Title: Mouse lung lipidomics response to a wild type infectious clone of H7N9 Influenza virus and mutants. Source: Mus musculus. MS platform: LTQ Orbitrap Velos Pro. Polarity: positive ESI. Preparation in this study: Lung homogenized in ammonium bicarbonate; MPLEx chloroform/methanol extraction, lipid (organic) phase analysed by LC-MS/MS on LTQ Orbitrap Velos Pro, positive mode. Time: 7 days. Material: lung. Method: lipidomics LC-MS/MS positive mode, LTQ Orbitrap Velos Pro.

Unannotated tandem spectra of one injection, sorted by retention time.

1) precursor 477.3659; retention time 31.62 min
BEGIN PEAKS
90.9813   30
109.1009   100
123.1159   56
137.0568   61
153.1210   33
173.9266   32
258.8876   40
340.7615   46
351.0553   38
352.4208   35
378.7433   39
396.4001   42
422.0220   33
END PEAKS

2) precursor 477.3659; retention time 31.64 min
BEGIN PEAKS
137.0947   5
225.1088   4
323.3932   4
341.4240   7
345.4213   5
347.2994   5
364.1345   4
370.1252   21
375.4257   6
403.3129   11
404.3864   4
414.3549   4
417.3229   11
419.3047   10
431.3767   6
432.4477   8
441.5248   9
444.2693   4
445.4569   5
459.5536   100
460.2426   84
461.1402   7
END PEAKS

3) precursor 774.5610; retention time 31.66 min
BEGIN PEAKS
184.0495   12
390.3895   3
589.5490   10
633.6453   27
714.6731   2
715.6917   2
716.5405   2
756.5914   100
757.6821   5
END PEAKS

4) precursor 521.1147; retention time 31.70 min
BEGIN PEAKS
207.0102   9
223.0066   42
237.1309   6
281.0132   91
285.2358   4
297.0305   36
299.0045   26
313.3089   8
433.2313   5
434.2329   5
458.3528   5
461.4171   11
462.4309   5
463.4100   12
475.3671   26
476.3786   14
485.5245   6
489.2473   6
502.3615   41
503.3091   100
504.2955   10
505.2954   5
END PEAKS

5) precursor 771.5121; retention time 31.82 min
BEGIN PEAKS
93.1143   4
94.0588   5
98.9838   6
101.0995   5
123.0495   4
184.0721   100
185.0762   15
200.1972   5
214.9570   5
276.9939   6
319.2994   5
337.2718   12
352.0906   5
465.2356   7
483.8091   5
487.2204   12
543.4722   8
588.4626   18
599.4984   25
674.2583   5
695.0524   5
729.7205   5
END PEAKS

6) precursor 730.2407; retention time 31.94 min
BEGIN PEAKS
184.0394   6
206.9137   7
222.9618   14
266.9296   5
280.9981   16
297.0060   15
314.9509   4
341.0405   5
354.9947   36
371.0609   58
429.0153   100
429.7879   2
445.1046   96
462.9994   3
519.0553   10
589.5242   5
651.2128   6
665.8264   2
667.1049   42
670.5980   3
712.5183   4
END PEAKS

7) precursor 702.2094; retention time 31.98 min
BEGIN PEAKS
207.0009   9
223.0028   21
281.0526   13
297.1428   21
315.1483   8
355.0775   26
364.3215   10
371.0764   70
429.0830   73
445.1071   100
463.2354   6
517.5099   9
519.3150   6
604.5833   5
640.6765   5
642.4813   4
651.1253   13
666.6035   15
667.3054   72
683.5709   8
684.6714   25
685.6136   16
END PEAKS

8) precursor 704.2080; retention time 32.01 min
BEGIN PEAKS
184.0670   40
223.1117   15
283.0018   11
299.2017   9
355.1817   15
357.1548   20
371.2108   17
372.1659   11
373.1206   32
429.1269   39
430.0823   19
431.1281   42
445.1364   12
446.3485   33
447.2145   94
505.2300   8
563.5486   8
653.2210   10
667.6725   10
669.2139   100
685.6987   10
687.4725   13
END PEAKS

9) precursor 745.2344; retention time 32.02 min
BEGIN PEAKS
184.0151   100
361.2971   16
409.1815   12
490.4565   16
499.4508   13
560.6096   18
601.7532   17
604.5496   43
605.4756   12
621.5880   21
630.5145   15
633.5161   12
647.4288   42
682.7542   17
685.5369   47
686.5443   17
699.7745   14
700.5725   20
715.5521   25
726.6897   56
727.7731   91
728.5914   40
END PEAKS

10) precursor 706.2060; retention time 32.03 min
BEGIN PEAKS
183.9644   100
357.0883   2
373.1285   3
431.2813   3
447.1048   6
449.1439   4
521.4933   2
655.1276   2
661.6696   4
670.1895   3
671.1400   7
688.3170   12
END PEAKS

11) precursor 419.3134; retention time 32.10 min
BEGIN PEAKS
113.0635   11
127.0929   65
141.0379   13
148.9870   7
261.0722   18
275.0810   100
279.2515   5
289.1053   21
293.1855   23
307.2373   6
END PEAKS

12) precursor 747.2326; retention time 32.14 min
BEGIN PEAKS
184.0219   100
185.0834   7
388.3413   3
463.2596   4
562.6375   2
603.4227   5
606.5941   5
617.3932   4
649.5808   9
687.4629   5
688.6019   5
703.4656   3
728.7787   7
729.6608   13
730.6470   4
END PEAKS

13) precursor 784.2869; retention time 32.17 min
BEGIN PEAKS
183.9519   68
184.9657   15
207.9257   7
364.2755   17
403.3211   7
421.2785   38
577.6709   9
599.5443   100
600.7090   6
601.6675   5
642.5718   7
643.6248   48
686.6992   11
697.5546   11
723.7542   7
724.5896   22
725.5356   31
726.5936   4
741.5320   8
765.7935   10
766.6487   37
767.6315   5
END PEAKS

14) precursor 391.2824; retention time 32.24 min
BEGIN PEAKS
71.0903   12
113.0899   30
148.9971   93
167.0215   19
261.1374   20
279.1862   100
373.3301   8
END PEAKS

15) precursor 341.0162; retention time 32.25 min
BEGIN PEAKS
81.0619   3
111.1406   4
193.1912   3
199.1729   3
241.0278   4
253.1718   4
256.2501   3
281.2650   17
282.9789   6
284.2795   3
285.1953   7
295.2310   5
296.2175   3
299.3043   4
303.3088   3
305.2796   42
306.3259   7
322.2880   12
323.2678   100
324.3587   13
325.0902   23
326.0156   13
END PEAKS

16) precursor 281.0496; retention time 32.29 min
BEGIN PEAKS
105.1021   3
109.0911   3
123.0447   9
155.1310   3
169.0363   7
175.1482   3
179.2024   3
183.0719   3
193.2153   4
206.1305   5
207.1374   4
209.1665   4
220.2085   3
221.1703   8
222.2668   3
235.2408   11
239.2155   4
245.2279   24
253.0958   5
262.1256   4
263.2135   100
264.2881   8
END PEAKS

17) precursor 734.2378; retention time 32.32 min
BEGIN PEAKS
184.0025   100
184.9827   6
223.1238   2
225.1385   3
281.1138   2
299.0443   3
357.0617   4
359.1740   3
371.1832   2
372.8826   11
373.7275   2
375.0922   4
430.1193   2
431.0500   11
432.0535   7
433.1168   11
446.2021   4
447.1340   9
448.1516   7
449.1649   11
496.3673   3
671.2740   11
END PEAKS

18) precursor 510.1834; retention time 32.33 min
BEGIN PEAKS
237.0108   14
238.0017   5
239.0193   13
460.3089   5
461.1086   100
461.7393   3
END PEAKS

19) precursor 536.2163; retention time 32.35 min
BEGIN PEAKS
147.0645   4
149.0441   58
167.0545   11
221.0831   13
223.0623   10
225.0414   4
239.0941   5
281.0497   77
299.0602   100
326.9651   7
341.0162   9
344.9744   22
355.0688   2
359.0267   14
415.0344   45
END PEAKS

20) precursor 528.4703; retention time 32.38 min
BEGIN PEAKS
281.1982   8
295.1292   17
328.7462   10
367.2826   15
383.3969   9
387.1575   14
407.4645   22
411.3586   16
429.2691   24
442.4357   10
445.9047   10
447.3504   28
451.8610   8
454.4787   20
465.4623   100
468.6951   26
470.5089   19
483.4405   50
510.4862   100
511.3943   73
512.4525   10
516.7056   12
END PEAKS

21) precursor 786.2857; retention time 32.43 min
BEGIN PEAKS
183.9426   60
207.9080   7
352.2478   4
421.3059   4
422.2720   3
505.2222   5
579.5860   4
600.5720   3
601.5295   100
644.6786   3
645.5660   11
661.5270   3
662.6294   8
688.6271   5
699.5214   9
726.6278   10
727.5647   11
728.5160   6
743.7677   3
767.6335   8
768.6637   28
769.4160   4
END PEAKS

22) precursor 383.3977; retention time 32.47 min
BEGIN PEAKS
103.1304   26
104.0771   16
136.9529   7
161.1263   6
175.2034   13
176.1504   14
243.2755   14
247.2939   21
253.1630   9
267.2313   10
277.1126   6
291.1558   9
309.2552   8
323.3283   32
325.2209   12
327.2060   14
337.2192   11
347.3792   10
351.3973   8
365.3624   100
366.2608   18
375.0015   6
END PEAKS

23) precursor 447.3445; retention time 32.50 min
BEGIN PEAKS
99.0627   7
141.0380   33
148.9629   3
289.0780   41
307.1199   16
343.0594   5
429.2166   9
430.3462   6
431.0956   100
END PEAKS

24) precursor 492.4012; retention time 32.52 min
BEGIN PEAKS
270.2223   30
271.1619   4
447.3383   100
448.2595   2
474.3475   6
475.3935   4
END PEAKS

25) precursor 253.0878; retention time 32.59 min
BEGIN PEAKS
121.1372   2
123.0622   3
127.1127   2
133.1042   4
135.1222   3
151.1245   4
153.1216   3
165.0037   6
169.0281   6
175.1404   4
177.1049   4
179.1219   4
193.0964   12
195.0661   51
195.8888   4
197.1062   8
207.1333   7
210.9498   67
212.0703   3
217.2144   14
225.0354   5
235.1590   100
END PEAKS

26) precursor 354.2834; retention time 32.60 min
BEGIN PEAKS
103.0699   100
175.0349   77
266.9827   23
309.2580   3
336.3654   11
337.2347   39
END PEAKS

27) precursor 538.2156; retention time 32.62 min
BEGIN PEAKS
281.0023   10
282.0446   4
283.0290   12
397.4294   8
461.2263   4
475.4118   4
480.3873   2
493.5338   9
504.3570   2
505.1360   40
520.4690   47
521.1813   100
521.9431   2
END PEAKS

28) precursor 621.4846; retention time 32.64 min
BEGIN PEAKS
215.1272   3
241.2276   7
271.2295   14
279.1187   6
311.2499   7
335.2024   16
367.2894   3
377.2388   3
433.2041   14
434.1518   3
453.2263   4
509.2523   35
565.2896   100
566.4108   5
603.4404   7
604.5636   2
END PEAKS

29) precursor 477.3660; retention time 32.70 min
BEGIN PEAKS
207.0591   5
211.1403   4
221.0305   5
239.1050   4
269.1225   5
341.3665   7
345.8649   4
365.2121   7
369.2184   7
370.1202   15
371.0155   4
389.3607   5
403.2966   5
417.1696   22
419.3546   5
431.8009   10
432.4282   41
435.3183   5
441.4291   7
444.2880   8
459.3871   84
460.1815   100
END PEAKS

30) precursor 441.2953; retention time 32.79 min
BEGIN PEAKS
111.0100   10
125.0523   13
128.9786   22
267.2215   16
269.1808   87
283.1099   100
287.2685   22
301.2078   26
315.1479   46
327.1908   15
329.1032   14
378.2342   19
381.3584   25
383.2904   22
384.3427   11
385.3574   40
395.3353   15
396.2721   26
406.3297   11
422.3454   10
423.3890   66
424.3431   37
END PEAKS

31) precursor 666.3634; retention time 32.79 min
BEGIN PEAKS
184.0726   4
215.1421   3
223.0497   4
271.2043   7
279.1125   8
335.1743   10
433.1507   7
453.1206   8
509.1815   41
565.2447   11
621.3060   100
END PEAKS

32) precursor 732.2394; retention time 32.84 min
BEGIN PEAKS
183.9904   100
223.0782   4
297.0968   3
298.0663   3
299.0439   3
355.1568   3
356.1760   2
357.1457   4
371.1427   7
372.0781   5
373.1082   9
429.1909   7
430.1453   7
431.0875   18
445.1118   10
446.0839   6
447.1432   17
590.5889   3
591.6589   3
669.2495   11
714.6521   3
715.6853   2
END PEAKS

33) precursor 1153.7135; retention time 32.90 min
BEGIN PEAKS
503.6942   11
505.9997   17
520.5457   11
549.4464   14
683.7216   14
684.9326   18
763.8903   12
813.6223   10
844.6919   21
845.7777   76
846.7959   100
915.6122   16
1001.6204   13
1036.6636   10
1067.2289   20
1068.4623   13
1081.7289   11
1091.5266   16
1122.0614   18
1123.7729   20
1135.8917   22
1136.5729   13
END PEAKS

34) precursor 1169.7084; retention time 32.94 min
BEGIN PEAKS
465.3294   21
513.7958   19
515.3936   23
630.3707   19
721.5912   19
757.6669   20
882.7827   16
886.4463   18
895.6248   20
963.9540   26
987.9532   31
1033.6525   26
1057.6272   20
1082.7599   27
1100.6467   26
1107.5219   25
1118.1333   24
1126.8535   26
1129.2694   18
1139.2308   38
1152.1157   100
1161.4608   20
END PEAKS

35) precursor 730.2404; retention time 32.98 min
BEGIN PEAKS
183.9913   28
207.0324   7
222.9782   15
266.9858   5
281.0806   13
297.0613   19
315.0782   4
341.0399   8
355.1190   38
371.0944   60
429.0705   88
445.0845   100
519.1445   14
545.4443   5
589.5260   48
651.2238   5
666.3715   12
667.2700   45
670.5526   15
711.7010   5
712.5966   11
713.6858   5
END PEAKS

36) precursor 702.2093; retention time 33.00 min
BEGIN PEAKS
184.1284   20
297.1566   15
315.3035   11
364.3441   30
371.1423   41
429.0952   42
445.2070   59
503.3791   16
517.5081   12
519.2892   11
604.5249   29
614.8858   10
640.6208   12
642.7117   14
644.4906   13
657.7185   16
666.2391   14
667.1749   68
670.5949   14
683.7361   30
684.6465   100
685.6837   49
END PEAKS

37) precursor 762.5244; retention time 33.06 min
BEGIN PEAKS
184.0121   21
184.9221   2
313.2933   4
481.2888   3
577.5964   100
621.5615   42
719.6489   2
744.6417   8
END PEAKS

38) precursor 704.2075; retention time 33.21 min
BEGIN PEAKS
184.0256   100
185.0719   8
365.3492   6
371.2252   5
431.2079   4
447.2273   7
519.7232   7
563.5909   8
583.2888   5
605.6631   5
606.3733   5
632.8788   4
641.4204   7
644.6234   8
646.5979   8
658.5347   4
659.6317   6
660.4058   6
669.1886   21
685.6239   22
686.5823   35
687.6049   11
END PEAKS

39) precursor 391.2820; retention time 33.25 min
BEGIN PEAKS
71.0813   13
113.0856   31
148.9859   100
166.9817   18
233.1396   2
260.0112   3
261.0403   23
279.1006   100
373.3882   8
END PEAKS

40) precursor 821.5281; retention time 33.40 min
BEGIN PEAKS
106.9086   3
121.1005   4
154.9403   4
184.0721   100
185.0757   12
186.7808   3
225.1661   4
269.2269   4
293.2259   9
293.7727   3
311.2353   18
339.2877   94
367.2589   4
367.7145   4
385.2713   31
403.2789   5
483.2468   7
586.9598   3
587.8588   3
637.4636   4
638.4808   20
649.5211   5
END PEAKS

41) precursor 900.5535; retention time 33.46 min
BEGIN PEAKS
286.9642   9
483.4507   4
601.6500   7
616.3139   9
697.5480   4
715.6598   23
756.6349   7
789.5386   14
792.4945   6
813.5536   100
814.6176   11
815.6708   13
840.5552   10
841.6619   11
842.5071   11
843.2612   5
850.5167   4
868.6525   7
870.5116   6
882.1244   5
882.8015   31
883.8737   7
END PEAKS

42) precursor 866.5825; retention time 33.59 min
BEGIN PEAKS
337.3002   6
339.2644   100
385.2440   72
387.2914   7
463.2474   7
464.2204   10
509.2478   19
510.2277   30
511.2552   6
512.3005   5
573.5493   6
627.6951   10
681.6130   44
768.6163   6
779.6945   5
785.6147   6
803.6293   9
806.6980   6
807.6663   5
821.5815   11
848.7179   31
866.5825   93
END PEAKS

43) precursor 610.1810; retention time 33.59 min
BEGIN PEAKS
147.0647   3
149.0440   44
167.0542   10
184.0723   5
221.0828   49
225.0412   7
239.0933   23
266.9975   15
268.9765   5
281.0495   32
283.0285   2
285.0079   100
299.0601   38
326.9665   5
344.9746   16
355.0677   71
359.0274   3
400.9823   25
415.0334   5
418.9930   14
END PEAKS

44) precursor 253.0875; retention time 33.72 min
BEGIN PEAKS
99.0383   2
123.1016   3
125.1178   3
137.1199   2
161.1269   5
165.1396   6
168.9625   10
175.1480   5
177.1309   8
193.0397   16
195.0079   81
197.2059   6
207.2340   10
210.9844   68
217.1378   17
225.2568   3
235.1313   100
236.2380   8
END PEAKS

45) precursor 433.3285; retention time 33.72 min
BEGIN PEAKS
98.9837   100
149.0224   21
167.0336   2
208.9517   22
210.9488   28
212.9461   3
238.9979   3
313.2709   6
320.9178   5
322.9144   3
345.0132   3
363.0220   6
END PEAKS

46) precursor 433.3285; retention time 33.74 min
BEGIN PEAKS
99.1070   14
127.0663   65
141.0588   57
148.9836   14
167.0603   11
209.0085   13
210.8667   9
275.0741   94
289.0445   78
293.1308   95
307.1676   74
313.3250   6
318.9306   15
320.8773   100
322.8716   86
343.1152   10
345.0370   20
375.2553   7
377.0691   19
388.2912   18
415.2676   40
416.2361   13
END PEAKS

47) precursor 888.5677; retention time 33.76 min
BEGIN PEAKS
511.0578   9
520.3185   7
703.6708   100
726.6670   6
745.3342   7
747.1400   7
769.5947   7
790.7708   20
800.7214   6
801.5947   33
802.3806   6
814.4521   23
815.4442   7
828.6604   14
829.5701   19
830.5719   14
843.0458   6
844.8397   7
852.6667   9
856.9006   13
870.6132   77
871.7290   9
END PEAKS

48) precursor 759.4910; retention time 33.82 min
BEGIN PEAKS
183.9736   42
184.9996   9
209.0964   6
210.9433   13
223.1211   7
225.0930   6
239.1469   7
281.0085   12
293.1806   21
311.2015   9
313.2073   25
349.2043   12
367.2465   10
375.1642   13
393.2600   9
430.1263   8
449.2440   100
491.2518   9
503.2609   31
504.0737   14
623.4956   33
741.5557   9
END PEAKS

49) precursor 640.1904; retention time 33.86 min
BEGIN PEAKS
281.0848   45
297.0896   26
327.2247   11
341.4074   12
355.1139   22
371.1339   32
393.3253   13
455.3992   68
537.5033   13
559.5308   24
576.5940   22
577.4620   53
581.3997   22
582.3439   21
583.3240   100
584.3785   40
594.6818   57
595.4463   53
605.5815   13
621.5764   45
622.4761   73
623.4755   37
END PEAKS

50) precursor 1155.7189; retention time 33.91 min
BEGIN PEAKS
668.4558   33
700.8029   29
741.5586   35
742.7494   32
769.6082   28
828.5013   36
846.9659   54
864.6113   31
895.4290   31
900.5299   69
960.8033   28
981.8883   40
1027.3496   40
1036.7777   77
1038.5300   28
1040.1442   60
1070.6278   51
1095.9302   95
1112.6344   66
1119.6351   29
1137.0740   43
1138.0265   100
END PEAKS

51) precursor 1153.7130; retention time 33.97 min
BEGIN PEAKS
256.2332   19
504.5768   33
520.4880   27
521.6451   23
651.7955   18
683.6154   17
685.6799   19
739.5089   14
805.6880   15
843.7064   18
844.7295   67
845.7216   85
846.5598   91
847.2323   23
869.6926   14
1039.2543   14
1068.5822   17
1080.2644   18
1093.6118   17
1094.7882   19
1117.6677   26
1135.9001   100
END PEAKS

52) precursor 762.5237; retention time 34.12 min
BEGIN PEAKS
184.0229   20
399.3473   4
506.3901   2
577.5837   100
621.5470   25
744.5784   9
END PEAKS

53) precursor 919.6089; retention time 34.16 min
BEGIN PEAKS
219.1401   18
516.3159   20
517.1903   24
589.2291   21
621.5455   21
629.6989   23
634.5637   18
692.6583   19
734.8408   25
798.5179   35
813.6984   32
830.4052   18
832.5807   72
845.6185   51
856.4908   30
857.6938   21
859.8450   29
861.1160   23
861.7832   39
885.8243   18
901.7720   100
902.5533   54
END PEAKS

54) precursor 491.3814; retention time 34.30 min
BEGIN PEAKS
163.1030   4
239.2226   5
277.2777   5
307.3833   6
341.3358   7
379.3227   6
399.0371   5
400.9102   4
403.2890   14
417.3531   13
428.3672   7
431.4527   22
433.3352   9
435.4853   4
445.5319   15
446.4503   30
447.3919   7
455.4535   23
463.4018   5
473.4779   100
474.3885   22
483.0477   10
END PEAKS

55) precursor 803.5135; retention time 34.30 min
BEGIN PEAKS
95.0850   5
109.1011   3
121.1002   4
129.0535   7
131.0848   4
135.1159   5
155.0092   12
184.0721   56
185.0761   7
199.1457   4
213.1621   5
265.2513   5
267.2099   4
269.2250   6
283.2378   4
293.2249   20
311.2359   29
339.2876   100
385.2716   37
465.2347   4
575.4793   5
803.5162   9
END PEAKS

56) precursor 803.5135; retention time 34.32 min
BEGIN PEAKS
184.0661   6
269.2289   7
293.1939   19
311.1958   22
337.3682   5
339.2719   100
367.4012   5
385.2360   94
465.2478   19
475.2822   13
575.5307   5
618.6361   26
631.5559   8
649.5951   13
711.4507   8
729.5503   7
743.4238   5
745.5054   5
747.6781   8
784.8522   9
785.6117   88
786.5961   7
END PEAKS

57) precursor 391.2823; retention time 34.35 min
BEGIN PEAKS
113.0459   31
148.9624   87
166.9703   20
261.1021   21
279.0885   100
373.3360   9
END PEAKS

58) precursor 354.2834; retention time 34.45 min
BEGIN PEAKS
103.0725   100
175.0740   66
267.0438   15
309.3138   2
337.2882   32
END PEAKS

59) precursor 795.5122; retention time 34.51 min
BEGIN PEAKS
120.9653   8
184.0720   81
195.0016   79
196.0051   11
197.0057   9
293.2234   12
311.2356   32
313.2719   100
337.2718   9
339.2847   8
367.2629   6
385.2727   33
403.2793   7
425.0607   7
433.2314   11
434.2335   17
435.2350   8
465.2382   10
601.5045   6
612.4642   9
623.4971   16
795.5040   19
END PEAKS

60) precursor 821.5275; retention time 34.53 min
BEGIN PEAKS
120.9654   14
121.1009   6
144.9395   5
184.0720   100
185.0761   8
248.8279   5
293.2228   8
311.2344   21
339.2871   90
340.2921   11
362.2776   9
385.2705   29
460.2462   7
482.2327   12
483.2433   8
558.9199   5
638.4797   31
645.2306   5
708.0042   5
736.4149   15
762.4810   9
806.4545   6
END PEAKS
